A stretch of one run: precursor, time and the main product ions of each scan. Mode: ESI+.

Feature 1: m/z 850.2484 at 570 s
```text
223.0633[1933]
267.0001[738]
281.0515[1819]
282.0539[595]
285.0084[1531]
286.0088[579]
297.0851[756]
299.0626[3271]
300.0638[736]
341.0158[1949]
355.0699[9999]
356.0696[3701]
357.0721[1382]
359.0305[2724]
360.0266[1178]
361.0278[615]
371.1029[3322]
372.1034[1054]
373.0985[579]
429.0895[1821]
430.0929[793]
445.1225[1229]
```

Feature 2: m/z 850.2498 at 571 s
```text
149.0500[1296]
167.0587[871]
223.0628[3039]
281.0499[1400]
285.0095[2634]
297.0863[850]
299.0613[3745]
300.0667[862]
301.0614[731]
341.0168[839]
355.0725[9999]
356.0702[3320]
357.0679[1211]
358.0669[961]
359.0280[2837]
360.0330[1427]
371.0999[3303]
372.1085[1147]
373.0863[763]
415.0374[809]
429.0920[1916]
445.1164[1045]
```

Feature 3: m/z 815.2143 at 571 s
```text
147.0646[1789]
149.0438[1457]
167.0591[2583]
221.0797[3044]
222.0877[1382]
225.0406[4448]
239.0978[5512]
240.0987[1231]
281.0525[4570]
282.0451[1005]
285.0096[4221]
286.0111[1789]
299.0635[9999]
326.9598[1095]
341.0231[2546]
342.0149[997]
355.0722[6122]
356.0685[2409]
357.0698[1865]
360.0330[1744]
400.9783[1752]
415.0420[1163]
```

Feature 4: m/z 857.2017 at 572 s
```text
169.0553[1394]
217.0460[1262]
272.9325[1443]
281.0401[3066]
283.0464[1492]
356.0704[1655]
357.0741[2049]
359.0302[1213]
370.9897[1099]
373.0950[1344]
376.0645[1213]
430.2054[1525]
433.1739[1082]
436.2084[1229]
447.9782[1803]
620.2477[1688]
675.2694[1131]
764.4002[1066]
778.0420[1688]
854.6695[1459]
855.2069[9999]
857.2103[5576]
```

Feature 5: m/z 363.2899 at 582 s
```text
95.0561[1478]
95.0963[1295]
104.9660[980]
105.0736[1810]
165.1257[1462]
173.2081[631]
175.1005[1711]
177.1166[465]
179.1432[9999]
213.1583[1661]
219.1771[1312]
227.1798[1345]
234.0096[1329]
236.0852[1063]
308.2420[1146]
313.2475[980]
361.1389[1711]
361.2351[1130]
```

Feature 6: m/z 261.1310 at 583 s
```text
145.0683[618]
150.0800[897]
169.9946[718]
176.1181[588]
196.0900[628]
202.8743[997]
210.8864[1057]
215.8934[668]
221.1620[608]
230.8605[828]
261.1308[9999]
```

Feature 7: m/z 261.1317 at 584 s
```text
140.0641[952]
148.0840[412]
181.0667[991]
184.0988[952]
204.8811[1274]
208.8786[772]
212.8821[810]
213.1094[862]
217.8850[489]
220.8744[810]
230.8753[810]
257.3141[360]
261.1304[9999]
```

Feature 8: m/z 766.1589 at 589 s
```text
107.9658[932]
184.0734[7416]
185.0729[1065]
186.0889[1012]
257.1035[1052]
299.0641[1571]
353.1039[866]
356.0928[905]
357.0769[2863]
358.0648[1399]
359.0320[2570]
384.1078[1265]
417.0232[985]
432.0770[1318]
433.0964[1118]
468.9873[1531]
469.2069[932]
506.9315[959]
671.5085[1065]
704.5409[905]
762.5886[1238]
766.1558[9999]
```

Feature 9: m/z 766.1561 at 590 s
```text
171.0567[857]
184.0748[9999]
267.1277[574]
292.0948[590]
342.0184[647]
343.0118[647]
344.0213[671]
352.8395[614]
356.1201[695]
357.0657[1213]
359.0251[655]
362.0511[695]
374.1157[808]
435.2679[800]
459.1967[712]
468.1299[638]
481.2285[760]
483.1447[792]
515.0557[598]
596.3038[590]
597.1619[598]
766.1671[1511]
```

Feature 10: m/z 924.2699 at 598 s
```text
223.0638[2168]
239.0946[788]
267.0045[908]
281.0546[1739]
285.0067[759]
297.0826[912]
299.0620[2568]
341.0175[2636]
355.0667[9999]
356.0698[4392]
357.0673[1533]
358.0699[944]
359.0270[4663]
360.0230[752]
371.0988[5043]
372.1012[2263]
373.0951[992]
429.0876[2364]
430.0880[1568]
431.0894[944]
445.1141[1031]
447.1051[778]
```

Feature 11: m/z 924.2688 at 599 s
```text
223.0630[1175]
225.0462[1549]
239.0923[839]
281.0526[1783]
285.0086[1909]
299.0632[1983]
300.0642[1564]
341.0205[2169]
342.0136[861]
355.0713[9999]
356.0700[3518]
357.0705[3405]
359.0277[2932]
360.0345[1070]
361.0196[1098]
371.1006[3557]
372.0990[1182]
373.0981[930]
429.0894[3935]
430.0894[1472]
445.1157[1459]
503.1096[815]
```

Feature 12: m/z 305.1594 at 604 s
```text
136.0908[1511]
183.0828[1584]
195.9618[947]
211.9024[1056]
215.8878[1311]
243.8670[710]
244.1429[547]
246.8849[1184]
251.9027[619]
257.0014[1439]
305.1594[9999]
```

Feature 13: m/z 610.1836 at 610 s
```text
147.0867[1477]
167.0561[3840]
221.0884[1991]
228.0392[1384]
239.0987[3469]
240.0984[2178]
266.9975[4231]
268.9785[2146]
281.0502[2644]
282.0533[1539]
285.0061[2333]
299.0592[3484]
299.1627[1431]
303.0311[1726]
304.9764[1462]
352.2593[1493]
355.0714[9999]
356.0775[5209]
357.0718[2395]
401.9888[2037]
415.0391[2658]
607.5107[2302]
```

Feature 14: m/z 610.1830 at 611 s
```text
147.0682[976]
149.0417[1164]
167.0531[1747]
168.0615[1324]
221.0823[2488]
222.0897[1211]
239.0955[2893]
241.1021[1089]
266.9948[2553]
268.0015[1549]
269.9756[929]
281.0550[3755]
285.0129[3586]
286.0131[1661]
299.0606[4685]
355.0703[9999]
356.0715[4008]
357.0671[1080]
401.9881[1343]
416.0394[1042]
418.9944[1117]
607.4011[976]
```

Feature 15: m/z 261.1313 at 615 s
```text
117.9592[2206]
117.9853[1043]
124.0777[1043]
170.9935[1013]
177.8813[641]
177.9857[775]
190.0231[1147]
190.8813[1327]
192.8878[969]
193.0112[551]
210.9568[805]
217.8788[1385]
220.8434[1103]
228.8960[2369]
233.9042[492]
235.8982[1103]
248.9146[954]
261.1316[9999]
```

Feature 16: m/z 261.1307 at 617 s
```text
145.9864[1224]
148.0843[904]
149.0648[807]
151.9820[1071]
183.0917[1168]
184.1037[834]
201.1077[501]
203.8669[1433]
208.8873[598]
212.8840[1488]
215.8927[1446]
218.9541[445]
219.8164[431]
230.8642[584]
261.1335[9999]
```

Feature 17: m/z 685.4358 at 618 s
```text
140.0694[1225]
157.0503[1194]
206.0561[1023]
225.0408[2883]
265.1375[915]
285.0595[1442]
307.2176[915]
355.0286[1256]
355.9405[1116]
373.1171[1333]
382.1472[1054]
416.0523[1023]
426.1754[1194]
447.9718[1628]
519.4276[1256]
580.8647[1101]
621.4148[2124]
623.3553[1318]
625.9611[1054]
682.6004[1969]
683.2894[992]
685.4279[9999]
```

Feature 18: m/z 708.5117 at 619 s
```text
229.9024[825]
335.0190[545]
363.1779[573]
439.1981[2264]
484.9819[524]
495.1062[559]
495.2627[5766]
495.8666[587]
496.2671[2668]
551.2660[999]
551.3271[7411]
552.3306[3298]
554.3361[755]
607.3915[9999]
608.3906[4045]
609.4080[1544]
663.4515[7143]
664.4493[1810]
665.4467[699]
665.9960[559]
706.4690[580]
706.5001[782]
```

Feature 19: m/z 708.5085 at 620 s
```text
439.2043[2715]
440.2079[478]
495.2675[9511]
496.2697[2605]
497.2857[388]
551.3318[9999]
552.3307[2798]
553.3260[313]
607.3235[325]
607.3925[8495]
608.3932[4084]
609.3991[710]
663.4517[5917]
664.4559[1772]
665.4658[798]
708.5042[300]
```

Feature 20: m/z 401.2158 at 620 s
```text
117.9602[1200]
148.1140[600]
177.9872[854]
248.0862[1278]
264.0999[678]
275.9849[614]
309.9846[1179]
318.1392[621]
325.1575[607]
329.9794[727]
337.9850[671]
340.9856[657]
346.1601[635]
349.9892[1384]
352.6784[9999]
353.1834[1193]
353.6732[3205]
354.6770[657]
355.6606[621]
358.9961[1214]
360.6888[791]
361.6871[713]
```

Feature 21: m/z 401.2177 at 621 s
```text
115.9632[1157]
117.9603[1706]
126.9674[2668]
176.9912[1615]
195.0137[1168]
246.0999[973]
264.0951[1237]
289.9670[1100]
297.1188[1374]
311.0266[973]
313.0080[973]
319.9764[1249]
320.9850[1214]
340.9784[2004]
350.9861[1237]
352.6779[9999]
353.1769[2566]
353.6765[4663]
354.1772[1523]
354.6819[1260]
355.2505[973]
399.3038[1042]
```

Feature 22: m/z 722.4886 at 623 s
```text
439.1950[423]
495.2638[2624]
496.2785[444]
551.3255[1835]
552.3282[557]
607.3945[984]
608.3945[578]
663.4594[529]
664.4538[316]
685.4338[9999]
686.4404[844]
```

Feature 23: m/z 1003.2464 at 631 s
```text
225.0596[2191]
241.9009[1237]
259.1220[1610]
267.1139[1192]
289.0152[1103]
294.9571[1505]
299.0605[1296]
300.0693[1147]
301.0155[1192]
343.0164[1222]
355.0718[1252]
356.0671[2265]
357.0759[2280]
371.1014[1371]
373.0787[1043]
428.9961[1371]
429.0900[1311]
520.1338[1133]
523.9088[1058]
699.0526[1103]
924.9078[1043]
1003.2351[9999]
```

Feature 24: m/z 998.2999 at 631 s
```text
140.0638[1576]
167.0563[1418]
176.0675[1506]
221.0888[1804]
223.0592[1699]
225.0404[2066]
267.0045[3134]
281.0429[2084]
287.0093[2749]
340.9389[1471]
342.0244[3222]
355.0710[9999]
356.0723[4272]
359.0660[1699]
371.1045[3064]
373.1056[1435]
429.0882[3449]
430.0855[3293]
445.1299[1752]
451.0192[1576]
503.1090[1506]
760.9984[1418]
```

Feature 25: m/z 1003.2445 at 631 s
```text
147.0633[2624]
223.0677[2895]
267.0005[1949]
313.2396[1487]
341.0265[2104]
355.0693[9999]
356.0772[6293]
357.0719[3437]
358.0606[1737]
359.0335[1949]
371.1042[3300]
430.0923[2065]
433.2209[1911]
442.9227[2008]
449.1243[1583]
512.8639[1776]
625.9908[1583]
652.8899[1892]
703.3055[1911]
734.9988[1544]
923.2095[1756]
1003.2481[4536]
```

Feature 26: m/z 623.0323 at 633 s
```text
117.9614[1373]
236.9996[764]
269.9517[850]
289.9468[1326]
290.9287[1053]
331.9494[1880]
333.9561[1458]
351.9607[1591]
374.0299[905]
393.9734[1888]
455.9868[1935]
475.9609[990]
475.9954[1732]
477.9852[6068]
478.9738[1311]
494.0139[858]
530.2175[780]
540.0060[7876]
540.9987[1849]
558.0173[3104]
621.4159[3137]
623.0290[9999]
```

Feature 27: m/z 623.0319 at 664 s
```text
267.9310[1042]
273.8925[920]
323.2970[944]
331.9552[1164]
349.9701[1262]
364.9693[1213]
373.9572[1090]
413.9724[2329]
415.9728[1177]
455.9834[2366]
457.9438[1225]
457.9749[1164]
475.9915[5613]
477.9839[4717]
478.9942[1593]
540.0073[9999]
540.9878[1042]
558.0222[5296]
578.2867[981]
620.3776[1090]
621.4153[1605]
623.0321[6004]
```

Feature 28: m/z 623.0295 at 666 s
```text
115.9725[812]
181.0878[895]
226.9527[780]
269.9089[791]
270.0074[957]
296.2006[812]
333.9478[843]
379.2206[770]
393.9691[1342]
413.9770[2144]
418.2190[957]
453.8121[863]
455.9855[770]
457.9966[947]
475.9948[1353]
477.9926[2175]
536.9968[895]
540.0121[9999]
541.0047[791]
558.0357[4494]
620.4094[1186]
621.4193[1374]
```

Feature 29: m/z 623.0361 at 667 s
```text
169.0515[1652]
173.0838[3024]
269.9298[1810]
290.9279[1530]
373.9566[2128]
393.9746[4466]
413.9765[1933]
455.9999[1494]
457.9859[1740]
475.9840[1916]
477.9898[1494]
478.9863[2268]
519.9927[2391]
540.0059[9999]
540.1339[1670]
541.0051[1723]
558.0244[4868]
602.0104[3340]
620.3561[2163]
621.3909[2549]
621.4232[5641]
623.0334[8211]
```

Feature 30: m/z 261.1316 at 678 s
```text
160.0827[1222]
161.0650[1543]
171.0033[1206]
184.1013[1269]
186.0522[1527]
194.0213[820]
203.8555[1334]
215.1134[820]
230.8703[482]
261.1318[9999]
```

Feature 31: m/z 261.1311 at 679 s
```text
121.1027[1726]
137.0596[1617]
152.9821[700]
162.9798[1368]
176.0657[1042]
200.1168[793]
201.1371[2658]
219.1700[1260]
228.8751[1135]
233.8981[980]
261.1287[9999]
```

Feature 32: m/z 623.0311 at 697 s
```text
129.9927[1645]
162.0544[1488]
169.0171[1593]
181.9559[1436]
184.8908[1698]
186.9635[1505]
231.1132[1680]
272.8585[1680]
322.9806[1663]
352.0472[1680]
354.8910[1645]
413.9817[1470]
455.9892[2101]
475.9864[1418]
477.9836[3046]
486.2142[1558]
540.0031[9999]
540.9940[1979]
558.0190[2994]
602.0084[1698]
621.4146[1680]
623.0366[7057]
```

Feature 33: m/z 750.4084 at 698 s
```text
129.9861[680]
158.9632[918]
170.9987[816]
215.0715[816]
232.9874[765]
241.0427[731]
242.9247[765]
288.1584[629]
408.1554[629]
498.9965[731]
611.2192[638]
659.2963[680]
681.2507[604]
693.3466[859]
694.3631[808]
709.3793[9999]
709.5469[723]
710.3710[3691]
711.3774[6650]
712.3752[2627]
713.3951[825]
735.4854[655]
```

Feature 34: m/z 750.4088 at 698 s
```text
167.0633[437]
226.9532[461]
264.0115[409]
265.9666[432]
283.0074[526]
288.1668[437]
343.2246[437]
406.1908[414]
413.1699[404]
436.2003[414]
476.1725[428]
481.2598[423]
530.0144[456]
653.3123[569]
661.8219[470]
694.3679[432]
709.3801[9999]
710.3804[4343]
711.2463[371]
711.3722[3762]
712.3794[1561]
713.3818[461]
```

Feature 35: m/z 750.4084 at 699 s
```text
107.9658[320]
158.9621[550]
184.8813[353]
204.9958[310]
226.9490[310]
230.0846[313]
545.3099[356]
693.3456[493]
694.3986[313]
709.3773[9999]
709.6298[427]
710.3770[4357]
711.3740[6430]
712.3732[1586]
712.4260[377]
714.3870[327]
```

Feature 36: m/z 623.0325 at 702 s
```text
107.9648[2403]
115.0863[2194]
161.9641[2246]
186.9609[2142]
261.0616[2272]
265.9305[2115]
266.9258[2167]
270.9265[2481]
270.9831[3029]
274.9350[2272]
288.9300[2585]
329.9510[3239]
331.9553[3447]
373.9746[2142]
416.9731[4362]
455.9886[4935]
477.9811[8982]
515.2990[2142]
540.0056[9999]
541.0223[2115]
558.0278[3500]
623.0245[8802]
```

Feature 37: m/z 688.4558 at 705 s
```text
120.9614[1135]
158.9645[919]
175.0307[1153]
178.9731[1117]
199.0365[1621]
285.0725[1442]
309.0446[1045]
317.1370[1351]
323.1545[1225]
351.0002[1153]
352.2700[1207]
383.1789[1442]
383.9724[919]
406.1935[9999]
407.1964[1982]
530.7888[973]
540.0023[1081]
551.0474[1460]
685.4061[1514]
685.4640[1820]
686.4397[1855]
688.4489[2289]
```

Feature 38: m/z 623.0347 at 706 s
```text
115.0843[2379]
176.0713[1586]
184.9734[1470]
248.0050[1431]
274.9321[2590]
298.9817[1605]
309.8512[1856]
323.0509[1508]
353.9706[2011]
365.3211[1624]
373.9540[1431]
455.9953[1450]
475.9756[1740]
477.9864[5702]
540.0049[9029]
556.9968[1682]
558.0296[3229]
559.0189[3404]
619.4025[2088]
621.3931[2050]
621.5044[1605]
623.0353[9999]
```

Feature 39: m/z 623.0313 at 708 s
```text
125.9955[1307]
140.0629[1410]
162.9062[1644]
175.0466[1395]
213.0100[1219]
267.9489[1571]
272.9741[1337]
330.9617[1233]
393.9843[2981]
394.9369[1307]
415.1974[1278]
415.9629[1703]
418.9990[1615]
421.0106[1248]
468.9878[1322]
475.9805[1850]
477.9930[1953]
540.0099[6796]
558.0430[2262]
585.3956[1248]
620.3751[2805]
623.0312[9999]
```

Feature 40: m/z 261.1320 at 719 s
```text
174.8826[530]
177.0134[932]
177.0971[699]
180.9936[742]
183.0870[402]
201.0545[667]
261.1309[9999]
```

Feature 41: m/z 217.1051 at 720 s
```text
144.0806[1330]
159.1045[1202]
160.0882[1538]
175.0997[1025]
176.1361[994]
177.0676[753]
187.1017[1666]
203.1005[1554]
215.1340[978]
217.1041[9999]
```

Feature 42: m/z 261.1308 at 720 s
```text
122.0629[1071]
259.1102[597]
261.1317[9999]
```

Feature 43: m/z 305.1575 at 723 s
```text
143.1632[651]
174.1094[684]
179.1061[1770]
197.9802[1402]
237.0333[1686]
243.1247[601]
259.0940[1302]
303.1352[1135]
305.1532[9999]
```

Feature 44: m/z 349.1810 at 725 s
```text
173.1018[6837]
188.1231[7336]
192.1177[4676]
204.9989[3886]
213.0144[9999]
239.1121[4318]
290.0603[5038]
347.1712[3598]
```

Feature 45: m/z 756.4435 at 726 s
```text
226.9470[2888]
261.1237[2549]
333.0042[1763]
406.1977[5561]
406.2564[1295]
411.3663[1698]
449.1036[1889]
484.3058[1359]
517.8607[1507]
523.2660[1338]
538.9754[2739]
544.9654[1698]
557.2006[1316]
621.4464[1465]
688.4430[9999]
688.5521[1444]
689.4503[2971]
690.4582[4543]
691.5563[1359]
693.3802[1677]
703.0374[1295]
716.9663[1677]
```

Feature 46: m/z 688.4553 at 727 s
```text
119.0041[404]
194.9986[540]
208.0621[400]
216.9253[334]
226.9433[356]
291.0560[417]
351.3047[496]
384.2164[329]
406.1984[9999]
406.3564[395]
407.2026[1827]
408.1957[1396]
430.1988[474]
431.0523[338]
431.2003[465]
432.2297[422]
433.2153[439]
434.2238[712]
449.2350[400]
603.1029[321]
688.4518[5829]
```

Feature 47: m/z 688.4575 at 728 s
```text
126.0254[388]
406.2000[9999]
407.2071[1825]
408.1985[970]
688.4516[5327]
```

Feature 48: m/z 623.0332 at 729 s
```text
228.9689[774]
267.9483[657]
269.9356[737]
331.9536[1101]
351.9232[765]
351.9563[1417]
353.9541[1191]
393.9602[2267]
411.9776[657]
413.9716[2682]
415.9817[1355]
431.9996[652]
455.9812[1781]
457.9872[873]
476.0036[1185]
477.9845[3905]
539.9985[7642]
541.0067[614]
558.0146[3858]
559.0145[898]
621.4042[1460]
623.0294[9999]
```

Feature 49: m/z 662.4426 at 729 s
```text
107.9630[647]
126.0205[484]
132.9724[575]
136.0636[588]
148.0042[2588]
284.8225[614]
331.9727[582]
365.0129[706]
366.2087[444]
384.1674[490]
384.2199[4404]
392.1702[451]
393.0090[451]
399.2143[431]
406.2010[9999]
407.1966[1261]
408.1864[738]
524.7809[510]
540.4784[680]
541.4352[510]
621.4109[869]
662.4372[3784]
```

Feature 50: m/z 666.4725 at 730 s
```text
148.0065[9999]
149.0088[573]
150.0042[1525]
158.9687[402]
258.2212[398]
262.0672[454]
384.2194[8202]
385.2185[2088]
385.2524[398]
386.2189[1330]
402.2202[625]
406.1808[1080]
408.1870[738]
412.2432[402]
454.8525[398]
541.4562[554]
542.4710[474]
622.0367[895]
663.4391[771]
664.4118[615]
664.4409[483]
666.4725[771]
```

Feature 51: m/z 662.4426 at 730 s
```text
116.0721[892]
126.0239[879]
136.0668[569]
148.0025[1505]
227.1347[481]
302.1583[696]
325.2606[468]
360.0946[582]
376.9554[468]
382.1710[557]
384.2123[3523]
399.0533[531]
406.2011[9999]
406.9367[500]
407.1681[576]
407.2084[1612]
408.1811[702]
409.2274[468]
434.2157[449]
536.6683[455]
560.2244[500]
662.4438[3523]
```

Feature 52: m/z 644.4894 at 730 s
```text
107.9730[958]
123.1200[790]
126.0219[9999]
148.0035[1806]
150.0022[706]
162.9997[630]
167.1471[706]
184.9781[622]
237.2203[1832]
238.2261[765]
311.1491[538]
344.2258[605]
362.2327[1983]
362.2690[638]
363.2534[588]
374.7868[638]
384.2434[832]
385.2263[698]
485.1281[790]
525.2884[680]
588.9771[546]
641.9963[765]
```

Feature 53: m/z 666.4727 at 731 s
```text
148.0045[9999]
150.0044[660]
192.9221[583]
217.0909[751]
366.3184[518]
382.0214[505]
384.2179[6323]
385.2284[1133]
385.2613[602]
386.2222[783]
406.1936[1346]
407.2059[777]
412.2348[621]
414.2336[563]
414.9713[563]
476.0015[537]
493.2457[576]
541.4660[583]
622.0483[2317]
623.0377[809]
663.4408[1333]
664.4542[828]
```

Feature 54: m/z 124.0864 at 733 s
```text
107.0703[3608]
124.0866[9999]
```

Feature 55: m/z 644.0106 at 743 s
```text
126.0222[3010]
131.9729[1063]
140.0355[1095]
143.9618[1127]
206.8907[998]
221.0245[1111]
245.0164[1111]
247.9138[1352]
264.2575[1111]
266.8102[1191]
326.7958[1111]
335.3134[1047]
349.0013[1240]
352.8292[1272]
374.7059[966]
379.8085[1014]
438.9778[950]
500.4857[1578]
513.2385[1031]
600.6354[998]
625.8617[1191]
644.0142[9999]
```

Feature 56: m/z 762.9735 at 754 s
```text
210.9244[867]
214.9154[1538]
264.8755[876]
334.8634[923]
393.9856[1006]
425.8907[1063]
455.8747[867]
476.9986[1016]
506.7920[941]
540.0053[1705]
602.0291[4716]
603.0384[1687]
622.0341[960]
677.9637[9999]
678.9758[1240]
695.9854[4968]
705.9637[1333]
721.9559[3000]
722.9647[1295]
737.9651[886]
739.9619[5004]
740.9575[1277]
```

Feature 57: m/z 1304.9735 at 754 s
```text
150.9360[787]
296.9077[596]
324.9109[574]
359.0187[567]
478.7639[677]
532.1300[589]
622.0297[795]
683.9668[1597]
685.9465[589]
701.9577[9999]
702.9504[1133]
703.9606[5781]
704.0275[589]
704.9736[729]
711.9396[3039]
713.9609[1869]
714.9619[994]
851.9292[721]
870.6078[603]
924.4361[648]
1258.3149[611]
1304.9745[3686]
```

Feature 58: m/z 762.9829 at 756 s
```text
214.9197[1363]
226.8937[1188]
235.8857[1322]
290.9166[1593]
297.1892[1188]
305.0440[1578]
540.0052[3982]
602.0203[4318]
619.6122[1404]
622.0345[1673]
675.9574[3535]
676.9580[2253]
677.9536[7963]
678.9660[2617]
695.9720[5234]
696.9724[1714]
697.9720[1417]
705.9885[2888]
721.9454[9999]
722.9534[1390]
739.9419[2820]
739.9761[2766]
```

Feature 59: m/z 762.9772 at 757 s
```text
248.8843[1037]
252.8914[947]
447.8113[1037]
456.0052[1026]
486.8244[947]
498.8564[958]
519.9939[2372]
540.0079[2314]
584.1822[969]
602.0186[3271]
603.0014[1243]
675.9625[1152]
677.8269[1277]
677.9543[7865]
695.9699[3364]
696.9595[1186]
696.9995[1448]
705.9652[1482]
721.9487[9999]
722.9644[1825]
739.9542[2656]
740.9782[1642]
```

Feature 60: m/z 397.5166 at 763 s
```text
113.9640[1732]
115.9585[9110]
131.9735[1938]
133.9696[9999]
163.0060[2391]
171.9574[2124]
226.9173[2866]
231.0145[2968]
238.9193[1835]
246.9949[1774]
247.8928[1938]
263.3305[1732]
271.9400[2722]
277.9717[2309]
279.9019[2185]
287.9781[2453]
290.9175[1753]
295.9776[1753]
351.9570[2041]
359.9326[1980]
371.9681[1732]
395.9625[1732]
```

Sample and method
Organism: Oculina patagonica
Instrument: maXis
This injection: setting: 28 °C; method: C18 reversed phase, ESI positive, maXis Q-TOF; treatment: V. coralliilyticus alone in membrane; material: coral tissue
Dataset: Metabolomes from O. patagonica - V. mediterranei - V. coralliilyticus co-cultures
